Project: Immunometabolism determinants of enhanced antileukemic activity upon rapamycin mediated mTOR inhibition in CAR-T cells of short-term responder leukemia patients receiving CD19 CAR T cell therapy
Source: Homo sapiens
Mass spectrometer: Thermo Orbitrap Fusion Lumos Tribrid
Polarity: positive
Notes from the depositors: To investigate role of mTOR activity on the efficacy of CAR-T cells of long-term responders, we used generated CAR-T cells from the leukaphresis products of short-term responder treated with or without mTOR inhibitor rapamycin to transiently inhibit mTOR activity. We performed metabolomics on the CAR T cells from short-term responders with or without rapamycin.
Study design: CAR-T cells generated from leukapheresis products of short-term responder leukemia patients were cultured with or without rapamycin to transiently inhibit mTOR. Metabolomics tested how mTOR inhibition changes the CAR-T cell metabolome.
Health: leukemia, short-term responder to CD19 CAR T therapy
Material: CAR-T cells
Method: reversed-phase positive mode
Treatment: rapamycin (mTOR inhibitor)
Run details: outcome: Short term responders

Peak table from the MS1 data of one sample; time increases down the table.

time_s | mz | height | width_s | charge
64 | 1234.747 | 1.9e6 | 4 | -
64 | 1133.784 | 1.8e6 | 6 | -
64 | 912.150 | 1.7e6 | 5 | -
64 | 1398.710 | 1.7e6 | 2 | -
64 | 980.472 | 1.6e6 | 5 | -
64 | 1390.722 | 1.6e6 | 4 | -
64 | 1320.074 | 1.6e6 | 4 | -
64 | 1167.096 | 1.6e6 | 4 | -
64 | 1026.129 | 1.6e6 | 4 | -
64 | 1065.796 | 1.5e6 | 6 | -
64 | 1315.250 | 1.5e6 | 4 | -
64 | 1297.739 | 1.5e6 | 4 | -
64 | 1302.736 | 1.4e6 | 3 | -
64 | 1280.073 | 1.4e6 | 5 | -
64 | 952.485 | 1.4e6 | 4 | -
64 | 1020.806 | 1.4e6 | 7 | -
64 | 1071.455 | 1.4e6 | 4 | -
64 | 1076.446 | 1.3e6 | 5 | -
64 | 1257.744 | 1.3e6 | 2 | -
64 | 1094.117 | 1.3e6 | 4 | -
64 | 1466.697 | 1.3e6 | 3 | -
64 | 1349.244 | 1.2e6 | 5 | -
64 | 1252.421 | 1.2e6 | 5 | -
64 | 1323.237 | 1.2e6 | 4 | 2
64 | 1003.468 | 1.2e6 | 5 | -
64 | 889.488 | 1.1e6 | 5 | -
64 | 1235.083 | 1.1e6 | 3 | -
64 | 917.475 | 1.1e6 | 3 | -
64 | 1343.070 | 1.1e6 | 4 | -
64 | 1053.784 | 1.0e6 | 3 | 3
64 | 1337.743 | 9.8e5 | 5 | -
64 | 1357.231 | 9.3e5 | 4 | -
64 | 1383.237 | 9.2e5 | 5 | -
64 | 1179.109 | 9.0e5 | 6 | 3
64 | 1269.758 | 8.8e5 | 5 | -
64 | 1230.092 | 8.4e5 | 4 | -
64 | 1388.060 | 7.7e5 | 4 | -
64 | 1320.743 | 7.4e5 | 4 | -
64 | 1364.715 | 7.0e5 | 4 | -
65 | 1356.729 | 2.0e6 | 5 | -
65 | 1189.423 | 2.0e6 | 5 | -
65 | 1229.424 | 2.0e6 | 5 | -
65 | 1221.257 | 1.9e6 | 5 | -
65 | 1187.262 | 1.9e6 | 5 | -
65 | 985.462 | 1.8e6 | 3 | -
65 | 1099.109 | 1.8e6 | 4 | -
65 | 1416.726 | 1.7e6 | 5 | -
65 | 1189.756 | 1.7e6 | 3 | -
65 | 1184.432 | 1.6e6 | 5 | -
65 | 1099.440 | 1.6e6 | 4 | -
65 | 1484.707 | 1.6e6 | 4 | -
65 | 1172.086 | 1.5e6 | 3 | -
65 | 1255.250 | 1.5e6 | 5 | 2
65 | 1144.433 | 1.5e6 | 5 | -
65 | 1121.769 | 1.4e6 | 4 | 3
65 | 1116.780 | 1.4e6 | 5 | -
65 | 1289.244 | 1.4e6 | 2 | -
65 | 1081.436 | 1.4e6 | 3 | -
65 | 1031.122 | 1.4e6 | 5 | -
65 | 1348.059 | 1.3e6 | 3 | -
65 | 940.137 | 1.3e6 | 4 | -
65 | 617.358 | 1.2e6 | 5 | -
65 | 1433.385 | 1.2e6 | 3 | -
65 | 1458.710 | 1.2e6 | 3 | -
65 | 1217.410 | 9.0e5 | 3 | -
65 | 181.084 | 8.9e5 | 10 | -
65 | 176.122 | 8.5e5 | 9 | -
65 | 1053.449 | 2.0e6 | 4 | -
65 | 923.301 | 1.9e6 | 4 | 2
65 | 149.610 | 1.9e6 | 8 | -
65 | 1212.084 | 1.9e6 | 4 | -
65 | 575.377 | 1.8e6 | 6 | 2
65 | 1228.740 | 1.8e6 | 4 | -
65 | 889.308 | 1.7e6 | 4 | 2
65 | 685.346 | 1.6e6 | 5 | 2
65 | 178.288 | 1.5e6 | 7 | -
65 | 149.614 | 1.5e6 | 4 | -
65 | 1257.411 | 1.4e6 | 4 | -
65 | 1032.767 | 1.4e6 | 4 | -
65 | 1025.281 | 1.3e6 | 4 | 2
65 | 149.622 | 1.3e6 | 8 | -
65 | 1100.754 | 1.3e6 | 4 | -
65 | 1059.275 | 1.2e6 | 4 | -
65 | 1424.716 | 1.2e6 | 5 | -
65 | 1093.270 | 1.1e6 | 4 | -
65 | 149.601 | 9.3e5 | 4 | -
65 | 1003.797 | 8.3e5 | 7 | -
66 | 726.825 | 1.9e6 | 4 | -
66 | 787.327 | 1.8e6 | 4 | -
66 | 862.799 | 1.8e6 | 4 | -
66 | 651.352 | 1.7e6 | 4 | -
66 | 964.781 | 1.6e6 | 4 | -
66 | 821.320 | 1.4e6 | 5 | 2
66 | 1006.760 | 1.1e6 | 4 | -
66 | 957.294 | 1.1e6 | 5 | -
66 | 598.837 | 2.0e6 | 3 | -
66 | 784.825 | 2.0e6 | 2 | -
66 | 852.812 | 2.0e6 | 2 | -
66 | 301.041 | 2.0e6 | 4 | -
66 | 658.838 | 1.9e6 | 5 | -
66 | 758.818 | 1.9e6 | 2 | -
66 | 682.844 | 1.8e6 | 2 | -
66 | 882.868 | 1.8e6 | 4 | -
66 | 106.950 | 1.7e6 | 5 | -
66 | 938.774 | 1.7e6 | 5 | -
66 | 894.794 | 1.6e6 | 2 | -
66 | 1066.760 | 1.6e6 | 4 | -
66 | 326.887 | 1.5e6 | 4 | -
66 | 920.799 | 1.5e6 | 2 | -
66 | 930.786 | 1.2e6 | 4 | -
66 | 122.924 | 1.2e6 | 3 | -
67 | 656.837 | 2.1e6 | 2 | -
67 | 860.799 | 1.9e6 | 2 | -
67 | 886.807 | 1.3e6 | 2 | -
68 | 384.866 | 1.6e6 | 2 | -
68 | 173.078 | 9.2e5 | 2 | -
68 | 177.025 | 1.4e6 | 2 | -
68 | 430.066 | 1.4e6 | 2 | -
68 | 214.006 | 1.1e6 | 3 | -
68 | 185.960 | 6.3e5 | 2 | -
69 | 620.964 | 2.0e6 | 2 | -
69 | 409.903 | 2.0e6 | 2 | -
69 | 762.905 | 1.9e6 | 2 | -
69 | 158.922 | 1.9e6 | 3 | -
69 | 322.863 | 1.5e6 | 2 | -
69 | 238.863 | 1.5e6 | 2 | -
69 | 333.965 | 1.4e6 | 2 | -
69 | 359.065 | 1.3e6 | 2 | -
69 | 155.043 | 1.3e6 | 3 | -
69 | 358.821 | 1.3e6 | 2 | -
69 | 336.840 | 1.2e6 | 2 | -
69 | 124.937 | 1.2e6 | 2 | -
69 | 419.003 | 1.2e6 | 2 | -
69 | 479.023 | 1.1e6 | 2 | -
69 | 310.057 | 1.0e6 | 4 | -
69 | 152.032 | 9.7e5 | 3 | -
69 | 271.965 | 6.7e5 | 2 | -
69 | 718.941 | 6.4e5 | 3 | -
69 | 297.968 | 6.2e5 | 2 | -
69 | 265.112 | 5.2e5 | 2 | -
69 | 380.970 | 4.9e5 | 2 | -
69 | 131.118 | 3.6e5 | 3 | -
69 | 524.806 | 1.6e6 | 2 | -
69 | 480.842 | 1.5e6 | 7 | -
69 | 311.983 | 1.5e6 | 3 | -
69 | 742.741 | 1.3e6 | 2 | -
69 | 290.001 | 1.0e6 | 3 | -
69 | 764.723 | 8.5e5 | 2 | -
69 | 409.960 | 7.4e5 | 3 | -
69 | 638.757 | 6.9e5 | 2 | -
69 | 720.759 | 6.2e5 | 6 | -
69 | 326.014 | 5.4e5 | 3 | -
69 | 649.821 | 5.4e5 | 2 | -
70 | 600.801 | 1.3e6 | 8 | -
70 | 279.047 | 1.0e6 | 3 | -
70 | 360.884 | 8.8e5 | 8 | -
70 | 338.902 | 7.9e5 | 7 | -
70 | 210.133 | 6.1e5 | 3 | -
70 | 216.063 | 4.2e5 | 3 | -
70 | 698.778 | 3.9e5 | 8 | -
70 | 840.717 | 3.4e5 | 6 | -
70 | 818.736 | 3.4e5 | 9 | -
70 | 114.066 | 7.7e5 | 2 | -
70 | 143.988 | 5.1e5 | 3 | -
70 | 100.988 | 4.7e5 | 7 | -
70 | 145.049 | 3.1e5 | 3 | -
71 | 270.064 | 7.7e5 | 4 | -
71 | 288.075 | 5.3e5 | 5 | -
71 | 400.051 | 4.6e5 | 6 | -
71 | 273.108 | 3.0e5 | 4 | -
72 | 261.037 | 1.3e6 | 5 | 1
72 | 291.119 | 3.3e5 | 5 | -
72 | 556.837 | 3.1e5 | 8 | -
72 | 205.068 | 6.3e5 | 6 | -
72 | 173.021 | 4.0e5 | 13 | -
72 | 127.039 | 2.9e5 | 10 | -
72 | 520.009 | 2.8e5 | 5 | -
73 | 195.003 | 3.7e5 | 13 | -
73 | 145.050 | 3.2e5 | 33 | -
73 | 137.132 | 6.9e5 | 6 | -
73 | 676.796 | 3.1e5 | 8 | -
74 | 310.113 | 9.5e5 | 5 | 1
74 | 127.073 | 5.0e5 | 4 | -
74 | 292.103 | 4.9e5 | 5 | 1
75 | 146.118 | 1.8e6 | 5 | 1
75 | 347.094 | 5.7e5 | 5 | 1
76 | 427.095 | 1.4e6 | 5 | 1
76 | 214.051 | 3.7e5 | 5 | -
77 | 449.077 | 4.6e5 | 5 | 1
78 | 354.169 | 4.1e5 | 3 | -
78 | 138.053 | 3.4e5 | 4 | -
79 | 137.132 | 6.7e5 | 6 | -
79 | 141.959 | 3.8e5 | 4 | -
79 | 346.041 | 4.3e5 | 6 | -
80 | 324.059 | 9.1e5 | 6 | 1
81 | 365.105 | 1.4e6 | 5 | 1
81 | 134.118 | 2.8e5 | 3 | -
81 | 131.930 | 6.5e5 | 6 | -
81 | 139.075 | 3.2e5 | 224 | -
81 | 116.966 | 2.8e5 | 6 | -
